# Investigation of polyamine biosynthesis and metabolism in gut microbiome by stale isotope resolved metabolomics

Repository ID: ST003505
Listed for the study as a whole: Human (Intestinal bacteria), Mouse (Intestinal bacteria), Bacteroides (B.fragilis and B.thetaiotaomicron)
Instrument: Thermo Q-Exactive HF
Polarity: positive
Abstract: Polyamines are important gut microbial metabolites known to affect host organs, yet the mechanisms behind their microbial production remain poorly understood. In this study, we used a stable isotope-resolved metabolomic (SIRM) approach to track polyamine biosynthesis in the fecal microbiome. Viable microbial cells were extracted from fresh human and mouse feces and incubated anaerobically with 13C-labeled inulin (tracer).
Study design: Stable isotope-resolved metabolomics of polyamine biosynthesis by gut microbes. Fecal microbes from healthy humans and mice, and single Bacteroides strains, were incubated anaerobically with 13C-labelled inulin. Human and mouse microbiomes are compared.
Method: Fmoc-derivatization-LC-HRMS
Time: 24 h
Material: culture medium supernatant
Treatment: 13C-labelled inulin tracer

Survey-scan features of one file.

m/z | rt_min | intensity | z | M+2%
136.021 | 4.71 | 1.8e6 | - | -
120.039 | 4.71 | 7.6e5 | - | -
97.065 | 4.72 | 5.5e5 | - | -
149.045 | 4.72 | 5.4e5 | - | -
118.065 | 4.73 | 9.6e5 | - | -
81.070 | 4.74 | 2.3e6 | - | -
256.013 | 4.74 | 9.2e5 | - | -
165.102 | 4.74 | 8.1e5 | 1 | -
392.748 | 4.74 | 6.0e5 | 2 | -
114.091 | 4.74 | 2.9e6 | - | -
139.112 | 4.75 | 1.6e6 | - | -
401.261 | 4.75 | 8.5e5 | 2 | -
130.123 | 4.75 | 6.9e5 | - | -
471.227 | 4.75 | 6.8e5 | 1 | -
79.055 | 4.75 | 2.0e6 | - | -
118.065 | 4.76 | 1.6e6 | - | -
136.021 | 4.76 | 1.9e6 | - | -
228.063 | 4.76 | 6.7e5 | 1 | -
161.079 | 4.76 | 5.4e5 | - | -
209.091 | 4.78 | 1.3e6 | 1 | -
146.060 | 4.78 | 1.3e6 | 1 | -
217.107 | 4.79 | 2.5e6 | 1 | -
131.068 | 4.79 | 6.4e5 | - | -
173.081 | 4.79 | 6.0e5 | - | -
81.070 | 4.79 | 2.3e6 | - | -
109.101 | 4.80 | 7.3e5 | - | -
423.274 | 4.80 | 5.0e5 | 2 | -
130.154 | 4.82 | 8.1e5 | - | -
280.193 | 4.82 | 6.8e5 | - | -
287.048 | 4.84 | 6.2e5 | 1 | -
149.045 | 4.84 | 5.6e5 | - | -
101.096 | 4.86 | 1.6e6 | - | -
79.055 | 4.86 | 1.9e6 | - | -
87.081 | 4.86 | 9.0e5 | - | -
149.045 | 4.87 | 5.6e5 | - | -
218.211 | 4.87 | 2.2e6 | 1 | -
101.097 | 4.87 | 1.5e6 | - | -
321.130 | 4.88 | 2.2e6 | 1 | -
448.269 | 4.88 | 8.6e5 | 1 | -
174.185 | 4.89 | 2.1e6 | 1 | -
129.055 | 4.89 | 9.3e5 | 1 | -
430.138 | 4.90 | 1.0e6 | - | -
130.154 | 4.90 | 8.2e5 | - | -
147.065 | 4.90 | 7.2e5 | - | -
107.086 | 4.90 | 5.5e5 | - | -
91.039 | 4.90 | 1.8e6 | 1 | -
119.086 | 4.91 | 7.8e5 | 1 | -
130.123 | 4.91 | 6.9e5 | - | -
91.039 | 4.94 | 1.7e6 | - | -
79.055 | 4.94 | 1.7e6 | - | -
101.096 | 4.95 | 1.5e6 | - | -
130.154 | 4.96 | 8.7e5 | - | -
341.210 | 4.98 | 1.3e6 | - | -
81.070 | 4.98 | 2.4e6 | - | -
101.096 | 4.98 | 1.6e6 | - | -
149.045 | 4.98 | 1.5e6 | 1 | 7
369.241 | 4.98 | 5.8e5 | - | -
136.021 | 4.99 | 1.8e6 | - | -
91.039 | 4.99 | 1.6e6 | - | -
348.145 | 4.99 | 7.0e5 | 1 | -
262.237 | 4.99 | 1.7e6 | 1 | -
167.055 | 4.99 | 8.3e5 | - | -
108.053 | 5.00 | 1.1e6 | - | -
218.211 | 5.00 | 1.5e6 | 1 | -
279.116 | 5.00 | 4.8e5 | - | -
80.050 | 5.02 | 1.2e6 | - | -
286.154 | 5.02 | 7.5e5 | - | -
136.021 | 5.03 | 1.8e6 | - | -
321.164 | 5.03 | 1.1e6 | - | -
367.225 | 5.03 | 5.7e5 | - | -
276.162 | 5.04 | 5.3e5 | - | -
81.070 | 5.05 | 2.2e6 | - | -
243.087 | 5.05 | 2.1e6 | - | -
91.039 | 5.05 | 1.7e6 | - | -
130.008 | 5.05 | 8.3e5 | - | -
234.206 | 5.05 | 6.1e5 | 1 | -
101.096 | 5.06 | 1.7e6 | - | -
179.118 | 5.06 | 7.6e5 | - | -
120.024 | 5.06 | 8.4e5 | - | -
445.233 | 5.06 | 7.6e5 | 1 | -
455.187 | 5.07 | 7.5e5 | - | -
136.021 | 5.07 | 1.7e6 | - | -
248.203 | 5.08 | 1.8e6 | - | -
329.282 | 5.08 | 8.4e5 | - | -
247.200 | 5.08 | 5.0e5 | - | -
301.251 | 5.09 | 2.0e6 | - | -
300.248 | 5.10 | 6.8e5 | - | -
266.214 | 5.10 | 5.3e5 | - | -
163.133 | 5.10 | 2.4e6 | 1 | -
282.097 | 5.10 | 5.8e5 | - | -
434.115 | 5.11 | 1.6e6 | - | -
107.070 | 5.11 | 6.9e5 | - | -
91.039 | 5.11 | 1.9e6 | - | -
108.053 | 5.11 | 9.9e5 | - | -
161.090 | 5.12 | 8.4e5 | - | -
163.097 | 5.12 | 8.0e5 | - | -
118.065 | 5.13 | 1.4e6 | - | -
143.039 | 5.13 | 5.7e5 | - | -
136.021 | 5.14 | 1.9e6 | - | -
130.154 | 5.14 | 9.3e5 | - | -
247.144 | 5.14 | 2.9e6 | 1 | -
79.055 | 5.15 | 1.6e6 | - | -
95.086 | 5.15 | 6.4e5 | - | -
215.157 | 5.16 | 2.1e6 | 1 | -
136.021 | 5.16 | 1.8e6 | - | -
118.065 | 5.16 | 1.4e6 | 1 | -
102.128 | 5.16 | 1.6e6 | - | -
452.231 | 5.16 | 6.7e5 | - | -
97.065 | 5.16 | 5.4e5 | - | -
139.112 | 5.17 | 1.6e6 | - | -
83.086 | 5.18 | 7.8e5 | - | -
227.175 | 5.18 | 5.9e5 | - | -
130.154 | 5.19 | 9.7e5 | - | -
139.112 | 5.20 | 1.5e6 | - | -
80.050 | 5.20 | 1.2e6 | - | -
81.070 | 5.20 | 2.3e6 | - | -
102.092 | 5.21 | 7.4e5 | - | -
219.057 | 5.21 | 5.0e5 | - | -
276.162 | 5.23 | 2.6e6 | - | -
136.021 | 5.23 | 1.8e6 | - | -
401.176 | 5.25 | 1.1e6 | - | -
275.159 | 5.25 | 8.1e5 | - | -
279.190 | 5.25 | 5.0e5 | - | -
109.101 | 5.26 | 7.5e5 | - | -
81.070 | 5.26 | 2.2e6 | - | -
130.154 | 5.26 | 9.7e5 | - | -
139.112 | 5.28 | 1.9e6 | - | -
87.081 | 5.28 | 8.6e5 | - | -
263.130 | 5.28 | 5.2e5 | - | -
79.055 | 5.28 | 1.9e6 | - | -
280.193 | 5.28 | 1.8e6 | - | -
108.053 | 5.28 | 1.0e6 | - | -
264.133 | 5.28 | 6.9e5 | 1 | -
278.178 | 5.29 | 2.5e6 | - | -
81.070 | 5.29 | 2.2e6 | - | -
80.050 | 5.29 | 1.2e6 | - | -
277.174 | 5.29 | 7.2e5 | - | -
85.065 | 5.30 | 9.0e5 | - | -
120.024 | 5.30 | 6.9e5 | - | -
149.045 | 5.30 | 5.7e5 | - | -
102.128 | 5.32 | 1.5e6 | - | -
130.155 | 5.34 | 1.2e6 | 1 | -
203.118 | 5.35 | 4.9e5 | - | -
248.049 | 5.36 | 1.4e6 | - | -
205.124 | 5.36 | 1.0e6 | 1 | -
238.065 | 5.36 | 5.4e5 | - | -
220.055 | 5.36 | 5.0e5 | - | -
130.123 | 5.37 | 5.6e5 | - | -
137.060 | 5.38 | 1.2e6 | - | -
356.107 | 5.38 | 9.3e5 | - | -
338.096 | 5.39 | 2.5e6 | - | -
118.065 | 5.39 | 1.2e6 | - | -
149.045 | 5.40 | 5.7e5 | - | -
377.107 | 5.40 | 5.2e5 | - | -
136.021 | 5.40 | 1.9e6 | - | -
91.039 | 5.40 | 1.8e6 | - | -
137.060 | 5.40 | 1.6e6 | 1 | -
135.117 | 5.40 | 1.2e6 | - | -
186.104 | 5.40 | 1.1e6 | - | -
121.101 | 5.40 | 7.7e5 | - | -
167.118 | 5.41 | 5.9e5 | - | -
145.084 | 5.42 | 6.0e5 | - | -
139.095 | 5.42 | 5.8e5 | - | -
91.039 | 5.43 | 1.8e6 | - | -
266.060 | 5.43 | 5.5e5 | - | -
275.159 | 5.43 | 2.1e6 | - | -
198.149 | 5.43 | 1.1e6 | 1 | -
373.302 | 5.43 | 5.8e5 | - | -
160.075 | 5.44 | 1.1e6 | - | -
295.287 | 5.44 | 5.8e5 | - | -
81.070 | 5.46 | 2.3e6 | - | -
136.021 | 5.46 | 1.6e6 | - | -
345.268 | 5.46 | 4.9e5 | - | -
130.154 | 5.46 | 1.0e6 | - | -
101.096 | 5.47 | 1.5e6 | - | -
102.092 | 5.47 | 7.0e5 | - | -
429.181 | 5.47 | 8.1e5 | - | -
300.170 | 5.49 | 2.2e6 | 1 | -
227.175 | 5.49 | 1.9e6 | 1 | -
101.096 | 5.50 | 1.6e6 | - | -
137.132 | 5.50 | 9.3e5 | - | -
87.045 | 5.50 | 6.4e5 | - | -
116.053 | 5.51 | 1.7e6 | - | -
102.128 | 5.51 | 1.6e6 | - | -
85.065 | 5.51 | 9.7e5 | - | -
83.086 | 5.51 | 7.3e5 | - | -
130.123 | 5.51 | 5.8e5 | - | -
299.160 | 5.51 | 5.0e5 | - | -
79.055 | 5.52 | 1.9e6 | - | -
80.050 | 5.53 | 1.2e6 | - | -
130.154 | 5.53 | 1.1e6 | 1 | -
144.138 | 5.53 | 5.9e5 | - | -
149.045 | 5.53 | 5.3e5 | - | -
136.021 | 5.54 | 2.0e6 | - | -
183.121 | 5.54 | 9.3e5 | - | -
158.003 | 5.55 | 1.9e6 | - | -
231.169 | 5.55 | 7.9e5 | - | -
300.160 | 5.55 | 7.7e5 | - | -
276.171 | 5.55 | 1.8e6 | - | -
260.167 | 5.55 | 1.6e6 | - | -
79.055 | 5.55 | 1.6e6 | - | -
115.112 | 5.55 | 1.1e6 | - | -
259.164 | 5.55 | 5.0e5 | - | -
201.131 | 5.55 | 4.9e5 | - | -
91.039 | 5.56 | 1.6e6 | - | -
334.154 | 5.56 | 7.1e5 | 1 | -
130.155 | 5.58 | 9.4e5 | - | -
130.122 | 5.58 | 6.7e5 | - | -
343.147 | 5.59 | 2.2e6 | 1 | 5
262.183 | 5.59 | 1.2e6 | - | -
311.175 | 5.59 | 1.2e6 | 1 | -
325.191 | 5.60 | 1.0e6 | 1 | -
85.065 | 5.60 | 9.3e5 | - | -
408.130 | 5.60 | 5.6e5 | - | -
317.222 | 5.61 | 2.2e6 | 1 | 4
385.144 | 5.61 | 1.7e6 | - | -
102.128 | 5.61 | 1.5e6 | - | -
279.190 | 5.61 | 1.0e6 | - | -
135.117 | 5.62 | 1.1e6 | - | -
289.991 | 5.62 | 5.9e5 | - | -
81.070 | 5.62 | 2.3e6 | - | -
457.186 | 5.62 | 9.4e5 | 1 | -
133.065 | 5.62 | 5.5e5 | - | -
149.045 | 5.62 | 5.4e5 | - | -
80.050 | 5.63 | 1.2e6 | - | -
261.159 | 5.63 | 7.3e5 | 1 | -
136.021 | 5.63 | 1.8e6 | - | -
130.154 | 5.63 | 1.2e6 | - | -
130.123 | 5.63 | 6.6e5 | 1 | -
83.086 | 5.64 | 6.8e5 | - | -
149.977 | 5.64 | 7.1e5 | - | -
145.086 | 5.65 | 7.8e5 | - | -
91.039 | 5.66 | 1.7e6 | - | -
101.096 | 5.69 | 1.6e6 | - | -
102.128 | 5.70 | 1.8e6 | - | -
102.092 | 5.70 | 6.9e5 | - | -
152.016 | 5.70 | 4.9e5 | - | -
130.154 | 5.70 | 1.1e6 | - | -
136.021 | 5.71 | 1.9e6 | - | -
120.024 | 5.71 | 7.3e5 | - | -
88.113 | 5.71 | 1.1e6 | 1 | -
81.070 | 5.72 | 2.2e6 | - | -
130.123 | 5.73 | 5.6e5 | 1 | -
91.039 | 5.74 | 1.8e6 | - | -
85.065 | 5.74 | 9.6e5 | 1 | -
104.050 | 5.74 | 3.0e6 | - | -
80.050 | 5.74 | 1.2e6 | - | -
266.088 | 5.74 | 9.3e5 | 1 | 10
83.086 | 5.74 | 6.8e5 | - | -
129.127 | 5.76 | 7.7e5 | - | -
135.080 | 5.76 | 6.6e5 | 1 | -
130.008 | 5.76 | 6.5e5 | - | -
149.045 | 5.76 | 5.5e5 | - | -
104.050 | 5.76 | 2.9e6 | 1 | -
135.117 | 5.76 | 1.1e6 | - | -
95.086 | 5.76 | 6.6e5 | - | -
372.201 | 5.77 | 6.2e5 | 1 | -
327.143 | 5.77 | 5.2e5 | 1 | -
364.201 | 5.78 | 1.0e6 | 1 | -
409.306 | 5.78 | 4.8e5 | 1 | -
88.113 | 5.78 | 1.0e6 | - | -
102.128 | 5.79 | 1.6e6 | - | -
130.154 | 5.79 | 1.2e6 | - | -
377.170 | 5.79 | 6.1e5 | - | -
285.075 | 5.79 | 7.6e5 | 1 | -
184.115 | 5.80 | 8.4e5 | 1 | -
104.050 | 5.82 | 2.4e6 | - | -
81.070 | 5.82 | 2.2e6 | - | -
136.021 | 5.82 | 1.8e6 | - | -
165.070 | 5.83 | 6.1e5 | 1 | -
173.099 | 5.84 | 1.4e6 | 1 | -
80.050 | 5.84 | 1.2e6 | - | -
136.021 | 5.84 | 1.9e6 | - | -
171.092 | 5.84 | 7.9e5 | - | -
104.050 | 5.86 | 2.9e6 | - | -
439.192 | 5.86 | 8.8e5 | 1 | -
192.102 | 5.86 | 5.4e5 | - | -
130.123 | 5.86 | 5.2e5 | - | -
115.112 | 5.86 | 1.1e6 | - | -
149.045 | 5.87 | 5.8e5 | - | -
80.050 | 5.89 | 1.2e6 | - | -
112.076 | 5.89 | 8.8e5 | - | -
91.039 | 5.90 | 1.7e6 | - | -
149.977 | 5.91 | 6.9e5 | - | -
112.076 | 5.91 | 1.5e6 | - | -
130.154 | 5.92 | 1.1e6 | - | -
295.144 | 5.92 | 5.0e5 | 1 | -
112.076 | 5.93 | 1.7e6 | 1 | -
144.081 | 5.94 | 3.1e6 | 1 | -
246.242 | 5.94 | 1.6e6 | 1 | -
129.127 | 5.94 | 7.8e5 | - | -
285.033 | 5.94 | 5.7e5 | - | -
149.045 | 5.94 | 5.6e5 | - | -
80.050 | 5.94 | 1.1e6 | - | -
104.050 | 5.95 | 3.0e6 | 1 | -
79.055 | 5.96 | 1.8e6 | - | -
121.101 | 5.96 | 7.1e5 | - | -
81.070 | 5.96 | 2.3e6 | - | -
202.216 | 5.96 | 1.6e6 | 1 | -
413.139 | 5.98 | 1.6e6 | - | -
394.222 | 5.98 | 1.4e6 | 1 | -
209.117 | 5.98 | 7.6e5 | 1 | -
130.123 | 5.98 | 5.7e5 | - | -
80.050 | 5.99 | 1.2e6 | - | -
290.269 | 5.99 | 9.6e5 | 1 | -
238.086 | 6.00 | 1.0e6 | 1 | -
104.050 | 6.01 | 3.2e6 | - | -
195.080 | 6.01 | 1.6e6 | - | -
115.112 | 6.02 | 1.1e6 | - | -
129.127 | 6.02 | 7.5e5 | - | -
136.021 | 6.03 | 1.9e6 | - | -
230.175 | 6.03 | 5.9e5 | - | -
212.164 | 6.04 | 1.9e6 | - | -
102.128 | 6.04 | 1.8e6 | - | -
143.039 | 6.04 | 6.2e5 | - | -
461.153 | 6.05 | 7.2e5 | - | -
130.123 | 6.05 | 5.7e5 | - | -
149.045 | 6.05 | 5.4e5 | - | -
384.212 | 6.07 | 6.2e5 | - | -
410.228 | 6.07 | 1.0e6 | 1 | -
270.065 | 6.07 | 7.2e5 | 1 | 17
130.154 | 6.08 | 1.3e6 | - | -
102.092 | 6.08 | 7.8e5 | - | -
139.112 | 6.09 | 1.6e6 | - | -
197.165 | 6.09 | 1.6e6 | 1 | -
152.143 | 6.09 | 9.2e5 | 1 | -
88.113 | 6.10 | 1.3e6 | - | -
120.024 | 6.10 | 5.9e5 | - | -
299.236 | 6.11 | 1.3e6 | - | -
123.117 | 6.11 | 6.8e5 | 1 | -
149.045 | 6.11 | 5.4e5 | - | -
136.021 | 6.12 | 1.9e6 | - | -
116.053 | 6.12 | 1.7e6 | - | -
130.154 | 6.12 | 1.3e6 | - | -
81.070 | 6.13 | 2.3e6 | - | -
130.155 | 6.13 | 1.4e6 | - | -
190.086 | 6.14 | 2.1e6 | 1 | -
104.050 | 6.14 | 1.9e6 | - | -
130.065 | 6.14 | 1.8e6 | - | -
151.112 | 6.14 | 6.2e5 | - | -
131.068 | 6.15 | 9.9e5 | - | -
88.076 | 6.16 | 5.6e5 | - | -
130.123 | 6.16 | 5.9e5 | - | -
104.050 | 6.17 | 3.2e6 | - | -
257.222 | 6.17 | 1.5e6 | 1 | -
149.045 | 6.17 | 5.5e5 | - | -
216.195 | 6.18 | 2.5e6 | 1 | -
97.065 | 6.18 | 5.6e5 | - | -
91.039 | 6.19 | 1.7e6 | - | -
198.185 | 6.19 | 7.2e5 | 1 | 10
95.086 | 6.19 | 6.8e5 | - | -
81.070 | 6.20 | 2.3e6 | - | -
87.045 | 6.20 | 6.0e5 | - | -
91.040 | 6.20 | 1.7e6 | - | -
135.117 | 6.21 | 1.3e6 | - | -
133.101 | 6.21 | 6.0e5 | - | -
81.070 | 6.22 | 2.3e6 | - | -
262.065 | 6.22 | 8.8e5 | - | -
101.096 | 6.22 | 1.7e6 | - | -
108.053 | 6.22 | 1.0e6 | - | -
298.118 | 6.22 | 7.0e5 | 1 | -
104.050 | 6.23 | 3.1e6 | - | -
129.127 | 6.23 | 7.9e5 | - | -
83.086 | 6.23 | 6.4e5 | - | -
136.021 | 6.23 | 2.0e6 | - | -
373.303 | 6.25 | 7.1e5 | 1 | -
280.076 | 6.25 | 6.4e5 | - | -
384.138 | 6.26 | 1.1e6 | - | -
246.188 | 6.26 | 1.2e6 | - | -
343.111 | 6.26 | 7.0e5 | - | -
81.070 | 6.27 | 2.2e6 | - | -
139.112 | 6.27 | 1.6e6 | - | -
264.198 | 6.27 | 6.9e5 | - | -
366.127 | 6.27 | 1.0e6 | - | -
169.141 | 6.27 | 6.3e5 | - | -
79.055 | 6.28 | 1.5e6 | - | -
91.039 | 6.29 | 1.7e6 | - | -
149.045 | 6.29 | 5.8e5 | - | -
130.198 | 6.29 | 4.9e5 | - | -
139.112 | 6.30 | 1.6e6 | - | -
440.102 | 6.30 | 5.0e5 | - | -
242.284 | 6.30 | 1.0e6 | 1 | -
420.115 | 6.30 | 8.1e5 | - | -
81.070 | 6.31 | 2.4e6 | - | -
417.116 | 6.31 | 1.8e6 | - | -
299.235 | 6.31 | 1.1e6 | - | -
252.081 | 6.31 | 5.1e5 | - | -
147.080 | 6.31 | 8.5e5 | 1 | -
79.055 | 6.32 | 1.8e6 | - | -
83.086 | 6.32 | 6.6e5 | - | -
119.086 | 6.32 | 1.8e6 | - | -
151.112 | 6.32 | 6.0e5 | 1 | -
136.021 | 6.33 | 1.9e6 | - | -
460.192 | 6.33 | 7.7e5 | 1 | -
102.128 | 6.35 | 1.7e6 | - | -
101.096 | 6.35 | 1.6e6 | - | -
79.055 | 6.35 | 2.0e6 | - | -
91.039 | 6.35 | 1.6e6 | - | -
139.112 | 6.38 | 1.6e6 | - | -
149.045 | 6.38 | 6.1e5 | - | -
